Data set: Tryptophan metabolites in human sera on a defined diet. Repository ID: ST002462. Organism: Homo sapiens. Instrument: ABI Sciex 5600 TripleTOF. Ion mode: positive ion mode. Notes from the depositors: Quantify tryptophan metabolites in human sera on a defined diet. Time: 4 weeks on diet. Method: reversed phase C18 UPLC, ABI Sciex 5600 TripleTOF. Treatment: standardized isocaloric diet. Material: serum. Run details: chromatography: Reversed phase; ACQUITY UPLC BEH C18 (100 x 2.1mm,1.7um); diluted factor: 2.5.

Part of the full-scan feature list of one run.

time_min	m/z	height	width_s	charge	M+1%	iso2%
11.65	421.316	2.3e2	11	-	-	-
11.65	172.150	2.3e2	18	-	-	-
11.65	128.982	1.8e2	11	-	-	-
11.65	183.156	1.8e2	32	-	-	-
11.65	222.170	1.7e2	32	-	-	-
11.65	253.135	1.5e2	9	-	-	-
11.65	169.103	1.5e2	28	-	-	-
11.65	167.089	1.5e2	21	-	-	-
11.65	199.114	1.4e2	39	-	-	-
11.65	181.141	1.1e2	23	-	-	-
11.65	141.103	9.6e1	11	-	-	-
11.65	132.078	9.2e1	32	-	-	-
11.65	225.983	8.1e1	14	-	-	-
11.69	175.165	7.2e2	14	-	-	-
11.69	352.287	7.1e2	62	-	-	-
11.69	126.974	4.4e2	41	-	-	-
11.69	130.062	2.9e2	23	-	-	-
11.69	153.142	2.4e2	14	-	-	-
11.69	95.093	2.0e2	21	-	-	-
11.69	371.360	1.9e2	53	-	-	-
11.69	181.105	1.2e2	74	-	-	-
11.69	94.072	1.1e2	48	-	-	-
11.69	123.110	1.1e2	41	-	-	-
11.69	147.129	1.0e2	48	-	-	-
11.69	377.784	8.1e1	18	-	-	-
11.69	81.076	7.7e1	37	-	-	-
11.73	179.161	1.6e2	9	-	-	-
11.77	421.354	7.9e2	18	-	-	-
11.77	80.055	4.5e2	25	-	-	-
11.77	335.222	4.5e2	23	-	-	-
11.77	410.281	2.2e2	14	-	-	-
11.77	69.049	2.1e2	28	-	-	-
11.77	366.186	1.3e2	44	-	-	-
11.77	129.065	9.2e1	34	-	-	-
11.81	235.194	5.7e2	21	-	-	-
11.81	123.128	2.1e2	16	-	-	-
11.85	499.314	7.1e2	14	-	-	-
11.85	381.357	3.5e2	23	-	-	-
11.85	292.222	3.5e2	18	-	-	-
11.85	224.094	3.3e2	18	-	-	-
